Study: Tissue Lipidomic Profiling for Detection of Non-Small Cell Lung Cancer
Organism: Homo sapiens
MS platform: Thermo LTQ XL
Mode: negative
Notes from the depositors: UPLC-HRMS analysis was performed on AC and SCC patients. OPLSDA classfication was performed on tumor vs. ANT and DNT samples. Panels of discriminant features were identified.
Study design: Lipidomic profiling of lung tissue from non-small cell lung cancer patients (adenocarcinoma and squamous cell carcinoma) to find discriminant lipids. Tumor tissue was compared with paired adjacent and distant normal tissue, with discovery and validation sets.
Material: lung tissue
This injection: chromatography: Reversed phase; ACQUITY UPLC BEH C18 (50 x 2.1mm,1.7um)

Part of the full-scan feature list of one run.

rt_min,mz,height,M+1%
7.79,134.8638,1.3e5,-
7.79,790.5024,1.1e5,-
7.81,822.5880,8.8e5,-
7.81,846.5479,5.0e5,-
7.81,637.5169,1.4e5,-
7.83,621.5215,6.9e5,-
7.83,633.5253,1.4e5,-
7.83,255.2328,1.4e5,-
7.83,206.9719,1.2e5,-
7.85,778.6375,3.5e5,-
7.85,147.0288,8.2e4,-
7.86,133.0129,1.3e6,-
7.86,823.5910,4.5e5,32
7.86,847.5523,2.8e5,-
7.86,132.0289,1.1e5,-
7.90,718.5391,7.6e5,-
7.90,622.5249,4.0e5,-
7.90,768.5318,4.0e5,70
7.90,112.9820,3.9e5,-
7.90,779.5036,1.6e5,-
7.90,650.4419,1.3e5,-
7.90,342.1120,1.2e5,-
7.90,161.0094,1.0e5,-
7.92,676.5153,1.4e6,54
7.92,904.5931,9.4e5,56
7.92,598.4977,4.5e5,-
7.92,625.5167,3.8e5,-
7.92,722.4292,2.2e5,-
7.92,194.6415,2.0e5,-
7.92,303.2328,1.5e5,-
7.94,836.5053,2.5e5,-
7.94,185.0459,1.2e5,-
7.94,187.1334,1.1e5,-
7.96,719.5422,4.9e5,-
7.96,180.6296,2.3e5,-
7.96,723.5846,1.8e5,-
7.98,930.6081,4.3e5,-
7.98,748.4588,2.3e5,50
7.98,180.8804,1.3e5,-
7.98,848.5565,1.3e5,-
8.00,135.0187,1.3e5,-
8.00,784.5158,1.1e5,-
8.02,193.8888,1.3e5,-
8.02,850.6077,1.1e5,-
8.03,911.5654,9.5e5,52
8.03,753.5288,4.6e5,-
8.03,672.4979,3.3e5,-
8.03,137.0343,7.9e4,-
8.07,803.5797,3.2e5,-
8.07,931.6132,2.8e5,-
8.07,165.0184,1.4e5,-
8.07,194.8924,9.0e4,-
8.09,849.5503,1.2e6,57
8.09,899.5655,5.4e5,57
8.09,875.5671,2.2e5,-
8.09,704.5222,1.4e5,-
8.11,752.5267,1.2e6,-
8.11,794.5348,8.9e5,52
8.11,821.5591,3.9e5,-
8.11,823.5494,3.6e5,-
8.11,849.6078,2.9e5,-
8.11,673.4813,2.0e5,-
8.11,769.5036,1.7e5,-
8.11,819.5203,1.5e5,-
8.11,117.0191,1.1e5,-
8.11,203.1377,1.0e5,-
8.12,675.4975,1.2e6,-
8.12,842.5558,8.5e5,50
8.12,581.5263,2.0e5,-
8.12,897.5881,1.9e5,-
8.12,325.1846,1.0e5,-
8.12,783.5191,7.8e4,-
8.14,801.5652,1.1e6,-
8.14,133.0129,1.1e6,-
8.14,871.5712,1.1e6,57
8.14,800.5468,9.3e5,-
8.14,778.4988,2.0e5,-
8.14,876.5721,1.9e5,-
8.14,758.5349,1.6e5,-
8.14,201.1456,1.5e5,-
8.14,922.5800,1.4e5,-
8.14,715.5773,1.3e5,-
8.14,339.1999,1.1e5,-
8.14,730.5354,9.9e4,-
8.14,281.2486,9.2e4,-
8.14,132.0289,8.6e4,-
8.14,748.4634,7.9e4,-
8.16,880.6079,7.2e5,52
8.16,848.6047,6.2e5,-
8.16,744.5560,5.4e5,51
8.16,824.5482,3.7e5,-
8.16,816.5566,2.3e5,-
8.16,883.5921,1.7e5,-
8.16,580.4950,9.5e4,-
8.16,217.0156,8.1e4,-
8.18,746.5376,9.6e5,-
8.18,796.5488,4.4e5,-
8.18,702.5453,2.8e5,42
8.18,754.5380,1.9e5,-
8.18,898.6205,1.5e5,75
8.18,847.5744,1.3e5,-
8.20,729.5317,3.1e5,-
8.20,734.5011,7.9e4,-
8.24,804.6566,2.1e5,-
8.24,906.6117,1.3e5,-
8.24,660.5585,1.2e5,-
8.24,255.2328,9.9e4,-
8.24,205.0347,9.9e4,-
8.26,801.6138,1.0e6,44
8.26,746.5097,3.4e5,-
8.26,173.0459,1.2e5,-
8.28,827.6287,5.3e5,60
8.28,649.5140,2.3e5,-
8.28,774.9449,1.5e5,114
8.28,195.0501,1.0e5,-
8.28,171.0190,9.6e4,-
8.28,177.0296,9.1e4,-
8.29,133.0130,1.2e6,-
8.29,814.5953,1.9e5,-
8.29,218.0465,1.1e5,-
8.29,160.0142,9.0e4,-
8.29,166.0400,8.8e4,-
8.29,795.5179,8.7e4,-
8.29,196.0620,8.1e4,-
8.29,188.0457,7.2e4,-
8.29,210.0302,7.0e4,-
8.29,201.0410,6.9e4,-
8.31,853.6447,6.7e5,32
8.31,816.5398,4.5e5,46
8.31,116.0240,3.7e5,-
8.31,115.0023,2.1e5,-
8.31,195.0303,9.5e4,-
8.31,764.5534,8.2e4,-
8.31,788.5838,7.4e4,-
8.33,162.9814,9.8e4,-
8.33,739.5122,7.6e4,-
8.33,123.9007,7.5e4,-
8.35,812.5810,2.3e5,58
8.35,157.0508,1.8e5,-
8.35,169.0146,1.2e5,-
8.35,728.5614,1.0e5,-
8.35,149.0345,9.7e4,-
8.35,170.0462,8.0e4,-
8.37,830.5250,1.6e5,-
8.37,194.0463,1.6e5,-
8.37,159.0301,1.2e5,-
8.37,878.5902,1.0e5,-
8.37,148.0141,9.1e4,-
8.37,187.0615,8.2e4,-
8.37,597.5305,7.4e4,-
8.40,141.0195,5.2e5,-
8.40,158.0348,3.2e5,-
8.40,858.6149,3.2e5,-
8.40,134.0347,1.6e5,-
8.40,131.0351,1.5e5,-
8.40,847.5829,1.2e5,-
8.40,184.0507,1.2e5,-
8.40,161.0094,9.8e4,-
8.40,152.0342,8.6e4,-
8.42,825.5662,3.0e5,-
8.42,664.5140,1.4e5,-
8.42,117.0191,1.3e5,-
8.42,143.0351,1.3e5,-
8.42,163.0139,1.0e5,-
8.42,182.0461,9.5e4,-
8.42,145.0395,9.0e4,-
8.42,607.5423,8.7e4,-
8.42,175.0608,8.3e4,-
8.42,196.9834,8.2e4,-
8.42,163.0503,7.7e4,-
8.42,224.0570,7.2e4,-
8.44,167.0353,1.9e5,-
8.44,187.0410,9.2e4,-
8.44,539.5244,8.6e4,-
8.46,874.6187,4.0e5,55
8.46,898.5803,3.7e5,43
8.46,133.0395,1.4e5,-
8.46,831.5290,1.1e5,-
8.46,207.6496,1.0e5,-
8.46,853.5805,8.5e4,-
8.46,175.0250,7.3e4,-
8.46,204.0296,7.0e4,-
8.48,820.5633,2.3e5,-
8.48,113.9875,1.6e5,-
8.48,181.0510,1.3e5,-
8.48,174.0300,9.6e4,-
8.48,951.6030,7.3e4,-
8.48,185.0811,7.0e4,-
8.50,770.5716,4.0e5,55
8.50,538.5202,2.1e5,-
8.50,239.0282,1.3e5,-
8.50,225.0124,1.1e5,-
8.50,120.0190,8.7e4,-
8.50,197.0659,8.4e4,-
8.50,145.0505,8.1e4,-
8.50,150.0297,7.0e4,-
8.50,159.0189,6.9e4,-
8.52,295.0646,5.7e5,-
8.52,577.4980,1.9e5,-
8.52,852.5767,1.7e5,-
